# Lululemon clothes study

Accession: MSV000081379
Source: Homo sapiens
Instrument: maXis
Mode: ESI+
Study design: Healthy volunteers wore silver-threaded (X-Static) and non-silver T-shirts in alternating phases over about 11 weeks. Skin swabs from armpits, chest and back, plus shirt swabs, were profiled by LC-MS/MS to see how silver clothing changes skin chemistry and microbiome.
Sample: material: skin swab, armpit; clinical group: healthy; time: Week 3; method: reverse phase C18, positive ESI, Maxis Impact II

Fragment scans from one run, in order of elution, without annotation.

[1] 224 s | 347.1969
mz,intensity
91.0517,302
95.0863,339
104.1126,292
106.0662,283
107.0860,320
107.1045,311
109.0995,594
113.0588,547
116.0170,386
123.1165,302
129.0901,283
143.1039,311
145.0592,292
147.1244,368
151.1507,283
162.0230,999
171.0970,283
174.0985,415
175.1242,320
179.0676,302
179.1076,302
181.0519,320
186.1367,283
193.1567,509
195.1718,283
221.0409,302
225.1896,368
244.1779,283
266.1480,283
293.2270,349
295.1295,320
311.1942,368
311.2177,631
327.2048,302
329.1722,452
330.1677,443

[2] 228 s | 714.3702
mz,intensity
104.1058,170
124.9761,32
167.1117,34
171.1232,32
179.0502,37
181.1283,32
183.9291,33
184.0718,999
185.0756,150
192.0601,45
213.1308,38
253.1814,51
258.1122,62
261.2250,34
279.2325,36
307.1766,32
312.1845,48
315.1720,57
353.2449,37
353.2581,33
359.1763,32
367.1230,45
389.1735,32
403.1669,39
405.1447,37
435.2698,32
437.2263,44
456.2449,32
489.2844,33
503.2722,32
510.8057,34
696.3601,60
697.3755,32
698.1346,48
712.3577,101
714.3748,870

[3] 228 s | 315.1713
mz,intensity
76.0426,282
81.0687,313
95.0491,221
95.0879,159
108.0899,172
125.0919,221
130.0581,202
145.0617,215
147.0762,172
159.0882,196
162.0238,368
164.0185,165
164.1183,196
166.1323,208
167.1040,165
169.1180,239
179.0468,999
186.1414,172
187.1435,208
197.0628,172
204.0199,215
210.1266,165
227.1734,215
239.1381,165
241.1812,172
251.0123,227
255.2177,313
261.1795,368
269.0247,165
269.1801,184
281.1794,196
283.1798,172
295.1982,208
299.1530,178
308.0952,196
315.1715,239

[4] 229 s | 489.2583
mz,intensity
83.0913,200
93.0714,194
119.0939,217
145.0654,257
155.1047,223
163.0359,171
179.0493,171
179.2145,171
184.0722,188
193.1242,183
195.0426,257
208.0447,211
215.1271,183
225.1131,166
225.1520,194
239.0706,217
241.0577,177
249.2235,166
250.1298,177
253.2109,177
255.2263,228
257.1548,166
260.1462,171
263.1290,171
269.0902,171
275.1996,297
277.2121,377
295.2292,354
311.2216,263
313.2360,291
354.1443,194
355.1344,200
356.6748,183
368.1886,200
473.2413,188
489.2633,999

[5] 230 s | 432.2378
mz,intensity
91.0785,134
95.0890,160
99.0809,182
111.0808,147
119.0878,272
123.0469,169
127.1092,177
139.0735,130
144.0061,151
149.1000,143
161.0941,234
162.0180,130
177.1286,125
183.1126,164
185.0790,134
193.0801,246
195.0387,143
205.1938,143
215.1098,143
226.1034,134
233.1909,160
247.0936,130
248.2218,138
251.1993,134
281.0963,138
293.2078,242
294.2014,242
305.1734,130
311.2303,363
330.0660,138
369.1869,164
377.1733,130
391.2646,147
399.1972,195
416.1704,134
432.2403,999

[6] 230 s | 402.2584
mz,intensity
88.0387,755
95.0861,853
96.0537,682
99.0334,780
107.0828,975
115.0390,828
123.0800,633
149.1316,755
160.1023,707
161.0840,658
161.1320,755
165.0536,658
173.1311,877
183.1011,999
189.1269,901
199.0952,828
210.1240,804
217.0829,731
226.1826,780
227.1284,682
227.2067,755
228.0811,633
231.1137,682
243.1215,877
245.1877,925
251.1041,658
267.1632,755
282.0854,755
288.0536,804
291.1443,731
292.0353,707
320.1130,755
339.0888,731
357.6800,633
383.2310,658
386.2299,804

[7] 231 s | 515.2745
mz,intensity
95.0861,130
99.0760,122
137.1334,130
158.1103,122
162.0197,207
163.0768,122
170.1324,122
171.1165,318
172.1148,188
181.0857,207
184.0755,302
187.1152,122
195.1055,122
207.1411,157
211.1438,180
213.1602,122
229.1602,134
231.1362,276
253.0867,122
258.1141,161
265.1955,149
269.1688,188
325.2249,122
357.6895,333
358.1880,157
358.7000,172
369.1869,145
381.1442,153
382.1946,134
383.1218,176
401.1687,410
402.1757,122
410.1714,130
436.2721,126
513.2664,272
515.2805,999

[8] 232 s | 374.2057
mz,intensity
85.0285,121
86.0858,93
106.0254,96
117.0706,93
129.0903,100
130.0855,89
139.1063,107
161.0965,103
162.0230,100
179.1478,121
184.0751,103
188.0793,89
190.1716,96
195.1596,107
197.1384,93
205.1223,93
210.0748,146
229.1077,107
251.2050,100
257.0303,125
258.1060,114
262.1189,100
265.1357,89
266.1687,107
267.1240,89
273.1135,89
297.1520,114
315.1651,107
323.1772,96
342.1900,150
344.1496,107
344.1776,93
347.1969,114
357.1473,114
372.2736,182
374.2076,999

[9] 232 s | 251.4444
mz,intensity
104.1040,731
105.0312,682
109.0653,512
111.0773,512
133.1078,585
147.1174,463
157.1027,878
158.0601,536
167.1093,439
169.1233,828
182.0704,439
184.0805,902
186.1071,878
191.1010,414
195.1053,707
205.1195,780
206.1476,634
207.1381,756
207.1753,292
216.1126,756
233.1179,756
235.1406,999
235.1821,707

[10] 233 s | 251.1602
mz,intensity
91.0556,67
93.0081,45
117.0685,91
123.0424,75
123.0799,64
151.1128,139
162.0990,53
163.0665,88
170.0621,64
186.1533,72
210.1556,64
215.0512,75
216.1331,45
232.1168,53
233.0735,67
233.1003,75
233.1525,37
233.2316,69
234.1541,48
235.1333,61
235.1699,72
242.1039,61
251.1600,999

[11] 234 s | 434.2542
mz,intensity
93.0734,287
122.0262,287
123.0810,295
125.0965,313
138.0234,261
165.0460,339
167.0707,278
167.1094,330
169.1312,313
172.1018,261
207.0770,443
208.0937,269
211.0950,348
217.1446,391
221.1776,321
227.1298,443
235.2067,278
245.1253,321
249.2205,287
257.1837,261
276.2062,261
277.2155,417
279.1564,287
279.2229,313
281.1964,261
295.1849,261
295.2243,287
303.2352,278
309.1312,261
325.1854,269
329.1802,278
391.2449,330
400.2538,278
416.1460,304
417.2464,330
434.2576,999

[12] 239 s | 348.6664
mz,intensity
93.0674,141
95.0781,152
99.0787,288
107.0839,174
113.0581,418
115.0751,152
116.0154,548
121.0971,141
133.0984,266
141.0695,174
144.0135,331
144.0377,212
148.1164,190
153.0872,185
157.0949,147
162.0221,999
163.0280,195
164.0187,147
173.1375,212
177.1248,152
187.1460,147
199.1480,147
209.1229,206
223.1301,147
229.1615,223
235.1633,174
247.1242,179
253.1936,635
271.2009,147
273.1801,179
293.1689,152
296.2698,157
329.1685,152
331.1886,174
332.1894,586
333.1896,244

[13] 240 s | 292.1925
mz,intensity
94.0299,265
97.1097,222
99.0432,230
100.0465,265
113.0577,256
121.0666,239
123.0313,256
131.0867,230
145.0618,213
146.1094,213
153.0821,273
171.1050,384
171.1769,563
183.1036,350
189.1102,273
189.1814,213
194.1273,205
213.1251,230
217.1440,290
218.1197,205
218.1432,230
221.1922,196
227.1284,239
229.1588,248
230.1698,196
233.1859,239
241.0700,188
245.1336,222
251.0628,248
251.1059,546
273.1690,897
275.1658,999
275.1914,230
275.2304,230
276.1704,307
292.1918,376

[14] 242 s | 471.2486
mz,intensity
93.0695,130
95.0841,143
99.0829,135
123.0468,165
127.1203,143
147.1072,165
147.1128,291
159.1160,143
162.0208,204
163.1115,156
169.0705,152
177.1133,130
179.0513,595
180.1355,239
216.1507,139
217.1444,152
219.1386,161
230.0975,156
236.1696,130
249.1764,148
261.1078,408
275.1924,261
276.9844,139
277.2196,213
288.1684,139
293.2084,417
295.2288,204
307.1106,148
357.1424,295
433.2569,143
451.2621,139
453.2464,130
454.3009,130
468.2827,135
469.1752,152
471.2506,999

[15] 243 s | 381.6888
mz,intensity
91.0558,118
93.0694,137
95.0471,118
95.0825,121
97.0299,129
99.0464,118
99.0787,125
104.1053,623
116.0146,125
125.0906,129
145.1000,141
151.0465,121
159.0755,137
162.0210,290
162.0469,165
167.1156,121
171.1179,125
177.0348,121
179.1023,129
183.1129,149
184.0719,999
207.1320,125
211.1177,137
214.1145,129
215.1411,149
251.1612,129
258.1066,345
259.1081,121
292.1198,121
293.6842,172
298.1341,129
345.2086,133
363.1878,129
365.2040,133
366.2662,176
379.2755,125

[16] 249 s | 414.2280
mz,intensity
97.0669,93
122.0283,148
129.0608,85
131.0822,85
133.0986,93
137.0599,118
141.1004,83
141.1265,85
143.1136,85
147.0836,90
159.1176,120
161.0922,195
161.1293,110
165.0740,85
183.1292,90
187.1082,135
187.1490,88
193.1557,90
198.1126,93
209.1290,98
213.0902,85
227.1719,93
245.1438,83
257.1891,198
261.1042,130
262.0576,90
275.1965,228
275.2470,103
276.2020,228
277.2177,145
286.1131,88
289.1292,85
293.2083,563
302.1417,140
379.2493,108
414.2296,999

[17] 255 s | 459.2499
mz,intensity
91.0573,181
99.0806,98
119.0871,95
121.0959,172
125.0972,98
144.0152,101
149.1311,95
151.1100,98
153.0969,101
162.0179,202
165.1248,184
171.0977,104
181.1226,92
185.1299,92
205.1304,92
208.0816,101
209.1163,92
217.1974,172
218.2043,101
260.0524,122
263.2008,312
267.0842,101
268.1202,95
282.2153,89
321.2389,101
327.1949,101
338.2168,140
344.1377,95
371.2242,101
379.2596,89
425.2206,92
442.2269,119
456.2315,98
457.2289,140
457.3592,146
459.2502,999

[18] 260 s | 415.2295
mz,intensity
95.0842,116
99.0831,88
109.1016,138
121.1000,100
122.0257,142
125.0950,218
127.0753,81
141.1264,85
147.1166,256
149.1363,83
159.1184,112
163.1118,116
163.1482,166
165.1277,130
167.1431,145
171.0963,140
181.1607,116
183.1387,90
185.1167,154
189.1623,81
201.1402,83
215.0336,97
215.2469,85
223.1364,114
227.1248,420
228.1280,116
243.2101,154
261.2214,342
262.2211,112
279.2314,968
297.2412,999
311.2308,88
372.2539,97
397.2254,183
399.2551,85
415.2321,664

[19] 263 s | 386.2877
mz,intensity
81.0741,353
95.0860,378
99.0451,500
103.0425,341
111.0877,390
114.0925,402
115.0730,329
158.1201,329
159.1234,426
167.0757,414
187.1353,341
189.1143,402
195.0607,317
203.1788,439
205.1193,317
207.1379,317
235.0690,353
244.1532,366
245.1375,463
265.1388,317
266.1742,329
269.1227,317
272.2123,341
279.1094,353
291.0522,451
307.1033,341
311.2249,329
335.1794,390
367.1955,366
367.2626,804
368.2418,378
369.2455,341
369.2820,353
384.1405,329
384.2786,999
386.2931,512

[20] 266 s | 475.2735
mz,intensity
93.0716,174
99.0830,168
107.0492,180
111.0544,186
116.0183,209
127.0733,174
130.9274,192
139.0713,174
147.1152,168
157.0854,192
162.0221,215
167.1069,180
173.1302,174
175.1458,180
181.0630,244
198.1046,244
213.1147,192
217.1417,197
217.1987,168
225.0925,203
227.0958,192
234.2397,180
243.1589,197
245.1360,209
249.1596,215
250.1679,174
253.1390,209
268.1473,186
302.2617,221
338.2203,197
438.3022,290
439.1724,192
457.2520,174
457.2893,203
473.2500,343
475.2742,999

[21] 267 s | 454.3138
mz,intensity
85.0294,52
85.0451,49
93.0773,47
95.0512,44
95.0876,54
99.0770,57
107.0863,54
119.0832,51
134.0563,47
137.0586,69
144.1081,57
157.1029,46
175.1142,49
179.1081,44
203.1537,46
216.1913,46
228.1264,67
238.1573,46
243.1310,64
245.1068,46
250.1553,49
258.1429,52
266.1520,46
268.0919,49
269.1164,61
281.2166,69
291.2805,51
293.2245,62
339.2577,49
352.2155,73
367.2230,44
375.2500,49
393.1857,49
439.1281,49
439.2325,69
454.3155,999

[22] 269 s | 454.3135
mz,intensity
122.0348,115
123.1174,107
129.0630,107
135.1188,185
136.1183,144
139.1062,122
144.0991,170
145.0905,107
149.1314,111
161.0611,141
161.0939,104
167.1066,122
175.1534,100
184.0669,115
185.0842,152
186.0690,126
193.1241,115
209.1117,100
210.1324,111
215.1825,137
227.1321,107
236.1664,100
240.1062,100
251.1985,111
291.1644,122
292.0928,122
303.2175,115
315.0659,104
321.1967,107
357.2653,104
370.6841,100
395.2529,115
431.1802,115
436.3105,104
439.2358,141
454.3158,999

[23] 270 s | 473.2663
mz,intensity
98.1040,101
99.0795,249
102.0524,114
103.0789,124
107.0902,111
117.0123,101
123.1152,104
135.1142,101
143.1326,114
144.0489,101
162.0224,185
163.1110,108
181.0533,114
183.1063,138
211.1382,101
221.1536,104
223.1274,131
227.1277,104
251.1354,131
261.2200,111
265.1075,108
266.1547,124
277.2129,101
337.1914,101
343.1268,111
352.2299,165
370.2503,104
377.2192,104
381.2370,104
396.2195,108
437.2405,108
439.2634,114
455.2537,161
456.2359,175
471.3427,172
473.2676,999

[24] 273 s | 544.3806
mz,intensity
117.0708,114
125.1011,142
134.0310,122
141.0889,118
157.0905,157
165.1279,142
179.0727,161
183.1014,189
183.1607,173
209.1583,130
214.1152,118
215.0575,114
217.1213,114
223.1369,114
227.1252,201
246.2369,126
252.1027,122
266.2219,126
266.2486,649
267.2515,268
270.1568,126
275.1716,118
277.1705,130
283.1337,165
284.2578,118
302.2238,157
302.2701,999
303.2721,256
305.1414,145
305.1754,122
307.1809,126
392.2467,134
466.2990,150
493.3159,126
511.3609,126
529.2691,118

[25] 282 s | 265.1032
mz,intensity
91.0538,108
99.0453,96
169.1053,71
177.1306,79
183.0931,57
184.0699,91
186.9994,59
198.9996,79
219.0857,71
239.1662,59
243.1371,62
246.1991,79
247.0842,82
247.1280,59
247.2000,65
249.1483,65
249.1860,57
254.1492,102
258.1716,48
265.1055,999

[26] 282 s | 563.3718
mz,intensity
121.0976,29
123.0425,33
157.1053,31
170.0467,29
176.9743,27
184.0747,38
189.0858,28
217.1057,29
223.0802,27
227.1281,56
228.1292,37
228.1804,30
233.1560,28
240.2392,31
249.1106,27
307.1003,31
323.0844,28
330.2615,30
337.0997,32
361.2405,29
362.7220,32
369.1804,30
371.1477,34
373.1911,32
389.2229,33
397.0688,29
421.2152,30
427.2860,31
453.2406,31
481.2745,29
503.2596,32
527.3167,28
547.3255,30
548.3608,30
561.3403,68
563.3763,999

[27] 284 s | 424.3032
mz,intensity
95.0529,140
97.1025,112
99.0807,140
121.0993,189
155.1121,112
162.1317,130
166.1296,122
181.0772,149
181.1254,149
187.1079,140
194.1104,166
202.1070,135
205.0992,135
217.1924,351
225.1158,135
233.1552,130
245.1341,149
251.1604,149
255.1273,130
259.0837,117
263.1997,230
265.0867,140
288.1780,153
296.0574,135
325.1056,158
336.1533,122
369.2166,117
376.1946,130
377.2576,171
387.2561,117
389.2299,140
391.2540,140
405.2766,144
406.2715,126
422.2203,126
424.3051,999

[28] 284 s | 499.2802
mz,intensity
99.0807,118
105.0677,140
107.0859,137
119.0829,137
149.1386,114
153.0908,129
161.0938,122
162.0200,182
164.1233,114
171.1141,205
175.1084,114
185.1285,160
187.1435,129
209.1172,137
223.0588,125
233.0913,148
253.1400,114
276.1493,118
278.1285,125
283.1528,129
291.1811,129
303.2347,144
352.2276,133
385.2678,118
387.2757,114
397.2568,129
400.7351,137
446.2920,163
462.3108,114
464.7333,125
479.3548,125
481.2523,285
481.2670,118
484.2400,129
486.3239,122
499.2840,999

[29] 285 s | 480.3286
mz,intensity
128.0852,112
135.1163,88
141.1310,103
145.0513,180
145.1064,106
151.0759,85
153.0872,109
157.0325,88
163.1095,94
165.0932,97
171.0996,85
175.0820,115
187.1188,139
187.1570,100
189.1155,144
197.1158,91
207.0546,91
213.1742,109
215.1210,91
218.1400,106
241.1996,115
253.2033,118
265.1256,121
278.1850,133
319.2292,94
362.1865,109
365.2782,103
398.2249,103
415.2258,94
415.3040,109
425.2990,100
462.2980,106
465.3173,91
471.7617,100
478.2097,91
480.3289,999

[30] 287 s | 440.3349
mz,intensity
85.0283,89
94.0271,81
98.0961,70
109.0965,97
121.1030,79
127.0755,73
137.1333,116
140.1087,73
141.1265,165
143.0779,111
149.0634,65
149.0926,68
157.0852,73
159.1125,79
165.0893,87
172.1121,73
195.1415,100
197.0825,76
215.0892,103
216.1390,97
217.1444,65
219.1769,79
233.1464,106
237.1131,68
246.1364,84
256.1052,84
283.1364,68
303.1205,76
318.2840,70
329.1511,76
365.2140,65
383.2112,87
423.2340,106
423.3029,65
438.3125,171
440.3340,999
